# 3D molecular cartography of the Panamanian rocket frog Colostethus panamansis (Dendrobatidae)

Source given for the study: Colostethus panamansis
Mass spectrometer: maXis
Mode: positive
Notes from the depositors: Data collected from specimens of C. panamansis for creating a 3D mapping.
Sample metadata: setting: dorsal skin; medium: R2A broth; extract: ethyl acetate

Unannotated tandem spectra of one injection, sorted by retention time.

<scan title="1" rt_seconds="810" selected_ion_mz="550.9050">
<mz>115.113 117.102 173.154 175.125 227.199 229.052 231.196 291.205 319.299 365.134 387.270 389.247 485.360 489.328</mz>
<y>17 17 100 28 23 16 16 18 17 17 19 17 17 21</y>
</scan>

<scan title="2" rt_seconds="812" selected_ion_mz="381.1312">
<mz>112.077 121.058 166.092 169.049 191.071 206.116 209.079 225.153 234.110 234.134 237.115 291.168 336.225 381.128</mz>
<y>9 9 9 9 10 11 12 11 10 9 11 14 36 100</y>
</scan>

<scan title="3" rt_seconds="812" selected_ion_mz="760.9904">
<mz>133.086 144.077 166.088 177.111 188.105 210.118 221.135 377.214 419.221 421.246 758.009 758.516 759.017 760.988</mz>
<y>9 6 7 12 9 5 6 8 4 6 13 13 9 100</y>
</scan>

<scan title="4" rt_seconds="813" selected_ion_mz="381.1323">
<mz>123.118 126.094 201.074 217.116 249.114 251.083 265.102 277.133 280.177 321.177 336.229 337.231 346.220 381.128</mz>
<y>5 5 4 5 4 5 4 5 4 4 10 8 6 100</y>
</scan>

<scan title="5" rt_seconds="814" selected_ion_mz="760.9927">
<mz>101.071 133.085 166.091 175.095 177.113 210.111 333.186 377.214 419.223 758.010 758.522 758.595 759.012 760.986</mz>
<y>5 13 8 5 13 4 7 6 6 5 12 5 9 100</y>
</scan>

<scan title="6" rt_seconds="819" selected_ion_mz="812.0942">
<mz>115.113 117.091 173.154 174.148 175.134 185.135 214.154 231.196 232.198 233.174 243.177 782.999 808.583 809.609</mz>
<y>59 51 100 20 23 50 35 72 15 17 14 21 18 30</y>
</scan>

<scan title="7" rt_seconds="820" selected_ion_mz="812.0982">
<mz>115.113 117.091 157.122 173.154 174.155 175.132 185.136 214.156 231.196 233.176 243.174 429.280 782.508 809.606</mz>
<y>25 12 14 100 12 18 24 26 20 26 12 11 10 20</y>
</scan>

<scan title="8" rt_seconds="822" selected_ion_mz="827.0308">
<mz>133.085 166.090 173.152 175.095 185.132 188.102 221.138 243.176 333.194 421.236 765.569 824.061 824.553 827.026</mz>
<y>17 16 36 17 11 16 12 12 15 13 31 12 34 100</y>
</scan>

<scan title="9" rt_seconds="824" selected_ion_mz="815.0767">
<mz>115.112 117.092 173.153 185.133 214.155 231.195 232.202 243.173 255.151 812.097 812.586 813.086 813.132 815.070</mz>
<y>14 11 48 10 17 22 7 10 6 17 16 5 6 100</y>
</scan>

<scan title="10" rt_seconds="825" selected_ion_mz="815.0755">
<mz>115.118 117.092 173.154 176.140 185.133 214.155 231.195 243.182 301.223 307.252 429.285 812.092 812.591 815.076</mz>
<y>15 5 30 5 13 10 8 6 5 5 9 15 8 100</y>
</scan>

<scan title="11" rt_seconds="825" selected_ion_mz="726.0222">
<mz>115.080 117.092 157.120 175.135 186.127 233.178 244.160 291.216 293.704 447.297 505.329 567.469 679.467 685.448</mz>
<y>84 100 45 81 47 53 42 96 33 42 51 35 75 33</y>
</scan>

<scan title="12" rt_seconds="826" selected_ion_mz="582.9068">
<mz>102.069 115.110 133.086 173.150 177.113 188.106 197.113 337.108 340.178 369.261 371.238 377.206 563.366 582.907</mz>
<y>3 5 6 4 3 3 3 3 3 3 3 3 3 100</y>
</scan>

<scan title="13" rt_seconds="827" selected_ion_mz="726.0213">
<mz>115.074 117.091 175.130 186.124 233.175 262.195 291.216 389.251 447.298 459.290 563.377 621.413 685.443 722.511</mz>
<y>19 72 58 34 100 20 20 51 49 19 40 23 22 23</y>
</scan>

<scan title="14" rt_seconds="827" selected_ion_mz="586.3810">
<mz>133.086 155.106 166.091 175.096 177.109 188.105 265.167 377.221 378.220 525.282 582.905 583.409 583.905 584.375</mz>
<y>24 15 26 11 34 26 15 24 11 11 92 100 32 15</y>
</scan>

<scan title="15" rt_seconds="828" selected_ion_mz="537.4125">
<mz>209.081 247.132 255.158 256.165 279.154 281.293 282.280 283.037 352.177 363.179 469.208 509.848 535.386 537.413</mz>
<y>3 4 12 6 3 4 6 4 4 3 4 3 7 100</y>
</scan>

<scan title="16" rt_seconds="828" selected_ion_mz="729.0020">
<mz>115.112 117.092 331.210 337.150 389.256 447.295 448.291 505.338 563.402 613.389 621.423 622.424 690.094 729.000</mz>
<y>9 13 7 6 11 19 10 22 10 7 7 11 6 100</y>
</scan>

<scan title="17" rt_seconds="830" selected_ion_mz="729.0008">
<mz>157.126 186.127 215.143 233.177 302.207 331.206 337.100 389.244 390.244 447.295 505.339 563.370 679.462 729.002</mz>
<y>8 13 7 10 9 7 9 8 7 8 24 8 8 100</y>
</scan>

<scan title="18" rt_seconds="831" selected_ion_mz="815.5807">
<mz>115.115 173.154 175.134 185.132 205.036 214.156 231.198 291.218 429.288 812.107 812.582 813.098 813.601 815.589</mz>
<y>39 92 33 31 15 29 42 15 25 19 26 29 18 100</y>
</scan>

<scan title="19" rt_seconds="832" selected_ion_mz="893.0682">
<mz>133.090 155.065 188.100 231.129 259.855 310.200 337.106 457.321 729.320 888.663 890.084 890.608 891.078 893.076</mz>
<y>43 11 17 11 11 12 12 11 16 14 15 20 17 100</y>
</scan>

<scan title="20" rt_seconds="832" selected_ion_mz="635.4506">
<mz>101.072 123.046 199.080 521.305 522.320 523.334 575.458 586.552 601.592 617.373 620.632 632.390 633.428 635.451</mz>
<y>10 10 9 12 8 9 11 10 8 13 8 8 40 100</y>
</scan>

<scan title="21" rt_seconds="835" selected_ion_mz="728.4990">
<mz>157.123 175.139 181.082 207.100 233.173 367.168 389.247 447.290 505.340 563.384 679.458 680.453 725.836 728.495</mz>
<y>9 9 7 6 10 8 7 11 7 7 7 6 6 100</y>
</scan>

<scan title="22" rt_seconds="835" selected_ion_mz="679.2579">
<mz>109.108 337.104 338.111 365.137 366.134 391.260 495.265 496.262 552.325 607.391 608.389 617.715 618.040 677.423</mz>
<y>6 39 11 100 28 6 8 9 6 8 6 8 6 15</y>
</scan>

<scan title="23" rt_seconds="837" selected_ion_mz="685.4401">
<mz>123.040 209.079 223.093 237.106 239.093 251.134 308.178 345.118 355.063 399.223 662.068 683.472 683.546 685.435</mz>
<y>10 10 9 17 10 10 8 9 10 9 10 11 11 100</y>
</scan>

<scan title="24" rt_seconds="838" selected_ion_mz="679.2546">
<mz>123.036 177.090 337.104 338.111 365.135 366.132 495.264 551.326 607.383 632.404 663.451 677.319 677.398 677.454</mz>
<y>7 8 35 22 100 12 9 8 15 7 7 7 8 7</y>
</scan>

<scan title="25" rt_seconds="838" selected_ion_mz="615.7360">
<mz>124.081 133.085 144.078 177.111 188.103 232.131 237.118 311.289 429.277 441.312 559.489 612.433 613.263 613.919</mz>
<y>70 77 100 53 35 51 43 37 58 39 41 59 37 39</y>
</scan>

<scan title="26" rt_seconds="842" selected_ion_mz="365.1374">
<mz>123.040 161.020 162.048 163.076 183.064 195.098 199.014 247.131 275.160 287.171 305.133 306.987 321.192 365.136</mz>
<y>7 6 5 13 6 5 5 5 5 5 6 4 5 100</y>
</scan>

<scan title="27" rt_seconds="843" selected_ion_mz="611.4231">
<mz>133.084 173.154 200.951 216.923 226.952 231.198 232.130 337.101 371.246 377.212 429.283 609.312 609.524 611.422</mz>
<y>2 5 2 6 4 3 1 2 2 1 3 2 2 100</y>
</scan>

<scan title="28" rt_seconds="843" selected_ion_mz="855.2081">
<mz>223.066 299.060 300.057 303.019 355.069 356.072 357.065 358.066 359.026 360.028 371.107 372.103 431.087 855.203</mz>
<y>16 19 9 9 30 9 18 10 16 10 9 10 10 100</y>
</scan>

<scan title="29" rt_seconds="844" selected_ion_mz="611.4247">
<mz>115.113 173.152 209.078 216.923 226.953 231.194 251.036 337.100 371.240 410.847 429.277 609.421 609.515 611.422</mz>
<y>1 2 1 2 2 3 1 1 1 1 1 1 2 100</y>
</scan>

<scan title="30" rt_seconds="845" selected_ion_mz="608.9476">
<mz>173.148 185.130 208.888 218.920 226.953 231.197 263.116 311.217 337.101 413.258 429.283 475.316 607.366 607.396</mz>
<y>73 50 45 100 63 80 46 41 96 40 56 39 45 45</y>
</scan>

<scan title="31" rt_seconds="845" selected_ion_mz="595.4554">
<mz>206.890 216.921 226.949 255.160 310.306 313.193 314.199 328.332 338.101 347.169 365.131 573.708 593.304 595.451</mz>
<y>2 4 5 3 10 5 2 2 3 2 2 2 2 100</y>
</scan>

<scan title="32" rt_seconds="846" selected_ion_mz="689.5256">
<mz>133.077 213.014 216.924 226.952 247.104 420.900 646.730 647.059 685.441 686.438 686.979 687.430 687.500 689.516</mz>
<y>1 1 2 5 1 1 1 1 1 3 1 1 3 100</y>
</scan>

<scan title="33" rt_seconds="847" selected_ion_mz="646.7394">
<mz>133.088 166.090 175.098 177.111 188.102 213.076 216.918 333.189 377.219 602.708 611.422 611.917 644.481 646.735</mz>
<y>7 10 6 6 16 6 6 6 10 8 13 9 6 100</y>
</scan>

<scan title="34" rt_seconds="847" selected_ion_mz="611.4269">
<mz>115.111 158.963 173.154 188.104 216.924 226.950 231.198 588.029 589.039 611.424</mz>
<y>1 1 2 1 3 2 1 1 1 100</y>
</scan>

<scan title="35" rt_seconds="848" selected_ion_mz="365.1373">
<mz>105.039 158.963 159.005 191.084 205.109 219.088 220.091 226.948 237.119 299.140 306.140 307.154 361.179 365.135</mz>
<y>7 39 7 7 8 6 7 15 6 7 7 10 7 100</y>
</scan>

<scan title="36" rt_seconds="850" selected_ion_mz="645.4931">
<mz>133.088 144.081 166.090 177.114 283.178 333.199 377.214 602.713 603.052 611.434 611.920 612.426 643.451 645.493</mz>
<y>1 1 1 1 1 1 1 1 1 3 2 1 1 100</y>
</scan>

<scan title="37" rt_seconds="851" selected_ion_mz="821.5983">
<mz>158.965 216.918 226.952 227.952 294.946 352.899 420.885 602.706 764.555 765.575 783.497 818.106 818.524 821.596</mz>
<y>1 1 5 1 1 1 1 1 1 1 1 1 1 100</y>
</scan>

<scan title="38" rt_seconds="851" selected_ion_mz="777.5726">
<mz>200.949 226.952 333.190 377.219 588.031 646.729 661.752 708.449 773.490 773.998 774.509 775.002 775.179 777.570</mz>
<y>1 3 1 1 1 1 1 1 1 1 1 1 1 100</y>
</scan>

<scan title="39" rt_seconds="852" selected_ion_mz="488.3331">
<mz>150.936 158.965 188.106 216.921 217.080 217.107 221.136 226.954 253.140 267.179 444.350 445.353 446.352 488.333</mz>
<y>1 7 1 4 1 1 1 4 1 1 3 1 1 100</y>
</scan>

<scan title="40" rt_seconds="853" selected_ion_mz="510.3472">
<mz>133.085 166.087 177.108 226.109 226.953 295.148 373.261 446.366 448.983 481.270 507.321 508.259 508.659 510.345</mz>
<y>2 1 1 1 1 1 1 1 1 1 1 1 1 100</y>
</scan>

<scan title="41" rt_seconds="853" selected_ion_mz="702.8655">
<mz>158.964 226.951 227.953 294.938 362.926 430.911 676.418</mz>
<y>19 100 2 5 15 8 2</y>
</scan>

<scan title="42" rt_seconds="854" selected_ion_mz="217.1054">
<mz>106.060 106.096 112.081 118.086 129.071 140.070 142.092 146.079 150.088 173.077 175.109 215.125 217.105</mz>
<y>6 6 7 6 5 6 7 6 10 6 5 8 100</y>
</scan>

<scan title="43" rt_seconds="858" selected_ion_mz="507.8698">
<mz>98.974 109.088 133.086 135.103 140.071 167.065 177.112 297.323 333.196 375.307 377.212 397.181 421.246 481.278</mz>
<y>23 23 74 29 27 24 100 48 25 27 37 24 27 34</y>
</scan>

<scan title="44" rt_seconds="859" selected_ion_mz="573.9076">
<mz>133.085 166.088 175.095 177.113 188.101 222.148 283.174 327.204 333.184 342.337 375.691 421.240 422.234 481.265</mz>
<y>100 74 39 81 21 21 34 21 18 26 19 36 20 30</y>
</scan>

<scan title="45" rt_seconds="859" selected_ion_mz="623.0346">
<mz>289.941 331.953 351.960 393.973 413.980 415.970 455.985 457.979 475.988 477.988 540.007 541.007 558.019 623.033</mz>
<y>10 8 8 21 12 11 25 9 25 41 88 13 18 100</y>
</scan>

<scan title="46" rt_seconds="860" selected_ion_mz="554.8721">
<mz>133.973 166.086 177.112 180.083 188.103 221.141 333.189 377.184 421.251 441.324 490.305 525.291 552.379 554.872</mz>
<y>4 4 12 5 8 8 5 4 8 4 4 6 6 100</y>
</scan>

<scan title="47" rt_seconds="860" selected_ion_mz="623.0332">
<mz>289.942 331.953 333.950 393.968 395.967 413.980 415.970 455.987 475.995 477.993 540.006 541.010 558.021 623.034</mz>
<y>9 12 14 33 12 14 18 19 22 33 89 10 27 100</y>
</scan>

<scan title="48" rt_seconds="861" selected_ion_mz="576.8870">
<mz>177.115 221.132 311.086 325.004 338.975 381.021 440.767 465.260 478.752 553.037 573.365 573.887 574.383 576.887</mz>
<y>18 14 8 9 9 13 10 9 9 13 11 14 10 100</y>
</scan>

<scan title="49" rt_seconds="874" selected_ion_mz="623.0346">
<mz>331.955 351.958 393.973 395.961 413.974 415.970 455.986 457.978 475.994 477.991 540.006 541.008 558.015 623.031</mz>
<y>10 10 24 6 12 11 20 6 19 37 88 10 31 100</y>
</scan>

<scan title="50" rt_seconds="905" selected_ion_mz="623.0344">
<mz>331.953 351.960 353.958 393.971 413.976 415.971 455.988 457.984 475.995 477.991 540.007 541.007 558.017 623.032</mz>
<y>11 7 7 21 13 13 13 5 23 34 88 11 24 100</y>
</scan>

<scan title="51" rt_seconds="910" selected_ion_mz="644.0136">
<mz>149.062 176.988 315.771 398.655 414.788 440.894 448.029 483.078 537.771 539.763 567.690 579.736 602.025 644.011</mz>
<y>7 5 6 6 6 8 8 8 7 6 6 10 12 100</y>
</scan>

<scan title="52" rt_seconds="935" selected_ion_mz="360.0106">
<mz>105.034 150.069 163.074 164.077 279.886 281.991 285.984 287.864 289.804 302.858 314.981 323.178 330.826 340.354</mz>
<y>55 7 100 10 5 9 7 7 6 6 5 5 5 5</y>
</scan>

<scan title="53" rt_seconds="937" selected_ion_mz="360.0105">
<mz>105.035 147.062 149.061 163.076 164.040 164.076 169.048 276.983 312.084 313.365 319.987 329.001 352.917 355.956</mz>
<y>51 6 21 100 6 5 6 6 6 7 10 7 5 5</y>
</scan>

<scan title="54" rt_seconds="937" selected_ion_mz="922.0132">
<mz>129.081 197.012 301.962 320.994 434.027 498.812 616.688 622.010 658.709 740.947 786.833 823.070 905.515 922.016</mz>
<y>8 6 7 7 6 6 7 11 7 7 6 11 7 100</y>
</scan>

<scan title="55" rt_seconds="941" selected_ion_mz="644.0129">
<mz>149.056 172.985 275.040 334.095 337.110 416.764 417.026 480.752 494.197 518.922 578.115 602.023 603.035 644.011</mz>
<y>10 8 6 9 9 7 7 7 6 6 6 26 12 100</y>
</scan>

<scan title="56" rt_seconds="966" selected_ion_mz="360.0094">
<mz>105.035 106.039 163.074 164.080 172.987 212.957 247.933 273.912 279.984 280.968 287.039 319.056 349.975 351.950</mz>
<y>100 25 100 15 5 6 5 6 6 5 7 5 6 5</y>
</scan>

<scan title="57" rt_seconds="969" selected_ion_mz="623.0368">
<mz>269.934 289.941 331.954 351.959 393.969 413.975 415.975 455.986 475.993 477.987 540.004 541.008 558.016 623.032</mz>
<y>5 6 10 6 16 13 12 16 19 34 86 10 29 100</y>
</scan>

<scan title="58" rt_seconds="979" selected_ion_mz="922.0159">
<mz>359.250 527.801 622.030 674.918 704.531 706.118 758.104 827.573 922.013</mz>
<y>5 4 10 5 5 6 5 4 100</y>
</scan>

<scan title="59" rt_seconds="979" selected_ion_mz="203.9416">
<mz>130.923 148.967 149.095 149.906 164.087 166.947 167.913 168.922 177.906 184.956 185.934 186.928 200.968 203.939</mz>
<y>8 6 6 14 6 15 29 12 9 7 8 13 7 100</y>
</scan>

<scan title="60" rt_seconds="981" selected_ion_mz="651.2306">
<mz>256.012 337.103 338.107 355.089 406.812 420.813 452.816 471.360 472.869 479.292 540.892 541.999 622.025 640.511</mz>
<y>6 100 25 6 8 7 8 6 5 6 6 5 20 6</y>
</scan>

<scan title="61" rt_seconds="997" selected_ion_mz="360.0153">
<mz>105.036 135.049 150.066 163.076 164.076 165.074 173.987 196.964 219.936 245.012 296.034 307.899 326.370 330.995</mz>
<y>28 8 11 100 9 6 6 7 6 6 7 6 10 6</y>
</scan>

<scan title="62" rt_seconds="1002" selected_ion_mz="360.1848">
<mz>105.035 145.988 147.000 163.074 164.080 292.874 304.858 314.912 319.296 331.229</mz>
<y>97 7 7 100 20 5 6 6 5 7</y>
</scan>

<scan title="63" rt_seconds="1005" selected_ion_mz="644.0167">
<mz>105.032 123.992 149.056 212.917 398.734 399.864 432.674 510.954 526.670 534.562 562.001 602.018 604.666 644.013</mz>
<y>8 6 6 5 7 7 6 5 5 7 9 14 5 100</y>
</scan>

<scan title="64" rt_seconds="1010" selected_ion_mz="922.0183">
<mz>301.136 301.853 337.101 367.941 408.783 485.337 561.957 622.028 677.937 705.984 789.994 918.947 922.011</mz>
<y>5 6 6 7 7 6 5 15 6 5 6 5 100</y>
</scan>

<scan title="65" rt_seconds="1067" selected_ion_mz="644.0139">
<mz>149.057 176.971 223.979 365.147 405.797 516.878 518.652 579.713 602.025 644.013</mz>
<y>11 6 5 5 6 7 7 5 10 100</y>
</scan>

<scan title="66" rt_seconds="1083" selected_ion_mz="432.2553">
<mz>125.068 137.073 146.097 182.131 207.009 221.167 249.160 284.000 294.217 340.996 387.195 388.199 389.186 432.251</mz>
<y>19 76 8 37 8 15 32 10 12 9 29 9 13 100</y>
</scan>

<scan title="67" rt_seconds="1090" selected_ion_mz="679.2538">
<mz>210.011 243.097 243.140 268.010 337.105 338.107 339.125 365.135 366.148 431.186 482.844 542.961 571.112 622.033</mz>
<y>5 8 5 5 42 10 8 100 28 7 5 5 6 9</y>
</scan>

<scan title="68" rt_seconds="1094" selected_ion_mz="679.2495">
<mz>140.028 173.038 300.988 316.054 335.890 337.105 338.113 353.075 365.136 365.197 366.139 366.985 409.771 622.017</mz>
<y>6 6 6 6 7 49 11 6 100 6 8 6 6 11</y>
</scan>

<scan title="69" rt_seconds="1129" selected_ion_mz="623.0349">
<mz>287.947 331.953 351.961 393.970 413.975 415.972 455.988 457.985 475.993 477.992 540.007 541.009 558.016 623.032</mz>
<y>7 12 9 23 13 15 17 8 19 32 93 11 33 100</y>
</scan>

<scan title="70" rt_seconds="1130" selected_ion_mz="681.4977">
<mz>177.111 188.100 221.137 233.965 283.177 337.103 338.104 341.342 357.150 365.137 366.140 367.138 367.172 369.229</mz>
<y>14 12 8 8 12 53 7 7 9 100 17 10 9 7</y>
</scan>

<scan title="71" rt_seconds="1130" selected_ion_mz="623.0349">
<mz>289.946 331.953 351.961 393.970 413.976 415.976 455.988 475.992 477.988 478.986 540.007 541.004 558.013 623.033</mz>
<y>9 11 10 20 15 10 20 23 36 8 88 10 33 100</y>
</scan>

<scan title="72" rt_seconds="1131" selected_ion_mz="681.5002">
<mz>102.070 133.086 135.103 177.111 188.112 209.087 211.121 259.164 331.185 337.100 338.105 365.136 366.138 397.253</mz>
<y>17 19 12 17 9 12 9 9 9 51 14 100 36 9</y>
</scan>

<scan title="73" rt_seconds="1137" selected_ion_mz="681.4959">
<mz>133.088 177.113 199.119 221.139 265.164 283.173 309.187 337.109 338.106 365.134 366.136 367.142 385.369 672.966</mz>
<y>35 47 11 18 15 19 11 72 13 100 29 16 16 12</y>
</scan>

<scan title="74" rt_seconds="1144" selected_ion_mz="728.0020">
<mz>113.131 133.086 175.094 177.113 188.105 221.136 262.254 263.257 283.174 341.344 546.525 547.524 708.574 725.516</mz>
<y>10 72 11 57 17 20 100 22 22 11 21 14 15 11</y>
</scan>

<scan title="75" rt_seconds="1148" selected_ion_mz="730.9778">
<mz>133.087 144.076 166.094 177.111 221.138 262.253 263.259 283.178 331.187 349.184 377.220 709.580 729.001 730.977</mz>
<y>15 8 13 45 11 8 11 12 8 8 10 9 13 100</y>
</scan>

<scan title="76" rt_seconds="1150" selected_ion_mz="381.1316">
<mz>112.078 122.066 123.077 168.103 178.089 196.098 225.157 234.114 279.176 291.171 292.175 293.177 336.227 381.128</mz>
<y>3 3 3 3 5 3 4 6 3 11 3 3 13 100</y>
</scan>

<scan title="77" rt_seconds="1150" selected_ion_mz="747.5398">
<mz>117.089 133.086 175.095 177.113 178.115 179.128 188.100 221.137 283.172 327.203 333.186 337.108 421.242 747.539</mz>
<y>27 100 30 57 18 21 20 60 20 23 22 32 20 31</y>
</scan>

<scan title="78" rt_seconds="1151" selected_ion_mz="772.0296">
<mz>117.092 133.086 134.092 161.118 177.114 188.101 210.115 221.138 232.131 337.112 377.213 763.510 769.534 772.039</mz>
<y>12 100 14 15 63 13 22 48 16 28 25 18 25 32</y>
</scan>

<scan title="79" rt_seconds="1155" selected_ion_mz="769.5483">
<mz>117.088 133.085 144.076 168.102 177.112 199.124 210.117 221.135 265.165 283.178 309.193 341.344 385.372 769.552</mz>
<y>11 90 23 13 100 25 18 34 24 21 11 24 19 18</y>
</scan>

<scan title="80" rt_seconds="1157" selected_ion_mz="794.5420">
<mz>131.074 133.085 144.082 166.089 177.111 221.136 243.149 309.194 327.207 333.184 341.338 792.058 792.583 794.536</mz>
<y>25 100 29 68 76 55 23 35 19 18 21 19 18 52</y>
</scan>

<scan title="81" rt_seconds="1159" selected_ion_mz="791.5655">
<mz>133.086 166.089 175.100 177.111 181.198 188.101 221.136 265.111 320.187 341.342 354.225 397.240 785.516 791.566</mz>
<y>87 21 18 100 16 45 28 14 14 25 14 16 21 35</y>
</scan>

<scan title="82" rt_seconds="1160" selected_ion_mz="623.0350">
<mz>289.943 331.955 353.955 393.969 413.975 414.970 415.970 455.987 475.994 477.989 540.006 541.013 558.017 623.032</mz>
<y>13 15 6 21 14 6 12 23 23 29 95 8 31 100</y>
</scan>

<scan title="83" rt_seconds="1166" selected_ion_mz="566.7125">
<mz>133.087 144.082 175.097 177.111 188.105 210.120 282.275 283.171 283.280 299.300 310.311 327.343 337.109 377.213</mz>
<y>85 24 24 85 43 35 87 27 34 24 100 24 24 38</y>
</scan>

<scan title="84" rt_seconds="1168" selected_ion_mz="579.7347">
<mz>133.086 144.076 166.088 177.113 188.111 210.117 221.136 232.134 289.169 333.190 337.106 377.217 419.224 421.238</mz>
<y>100 10 12 59 10 16 9 10 11 11 10 11 11 12</y>
</scan>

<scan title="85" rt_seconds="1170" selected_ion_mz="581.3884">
<mz>133.085 144.079 166.088 177.112 188.103 225.075 232.128 254.141 283.169 337.101 377.217 419.222 421.240 569.311</mz>
<y>100 14 19 67 83 12 18 15 23 22 37 17 25 16</y>
</scan>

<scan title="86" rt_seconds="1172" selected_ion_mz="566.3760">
<mz>133.085 166.091 177.115 178.115 188.102 282.280 299.302 309.324 310.310 311.312 327.339 337.113 365.145 477.208</mz>
<y>52 37 31 18 23 81 20 37 100 17 26 17 22 16</y>
</scan>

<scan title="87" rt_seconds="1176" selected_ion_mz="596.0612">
<mz>102.067 133.085 144.075 155.097 166.091 177.115 188.104 283.170 310.307 310.335 337.101 377.217 421.239 593.310</mz>
<y>30 82 40 27 69 100 49 39 31 27 27 33 56 24</y>
</scan>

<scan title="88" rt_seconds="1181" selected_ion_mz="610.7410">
<mz>133.085 144.079 166.092 177.110 188.103 210.114 217.108 232.129 233.107 283.173 333.187 337.100 377.216 421.239</mz>
<y>100 31 32 100 95 55 35 58 31 58 49 35 56 68</y>
</scan>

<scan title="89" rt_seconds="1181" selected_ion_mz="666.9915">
<mz>111.100 117.095 173.154 174.153 181.120 231.188 233.175 255.158 337.104 365.125 366.135 429.283 664.432 665.473</mz>
<y>15 21 100 30 16 17 24 15 39 26 19 24 22 24</y>
</scan>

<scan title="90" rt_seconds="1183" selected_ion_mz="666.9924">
<mz>115.114 117.090 173.153 175.130 209.076 214.163 231.196 233.172 235.160 337.102 365.123 427.298 552.341 622.026</mz>
<y>21 18 100 14 12 12 25 16 9 18 11 12 10 18</y>
</scan>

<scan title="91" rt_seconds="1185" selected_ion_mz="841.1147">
<mz>115.113 117.092 173.154 214.157 231.196 233.174 243.184 249.204 291.216 487.330 664.622 680.616 681.618 682.635</mz>
<y>30 30 100 15 29 21 18 20 14 14 29 20 15 46</y>
</scan>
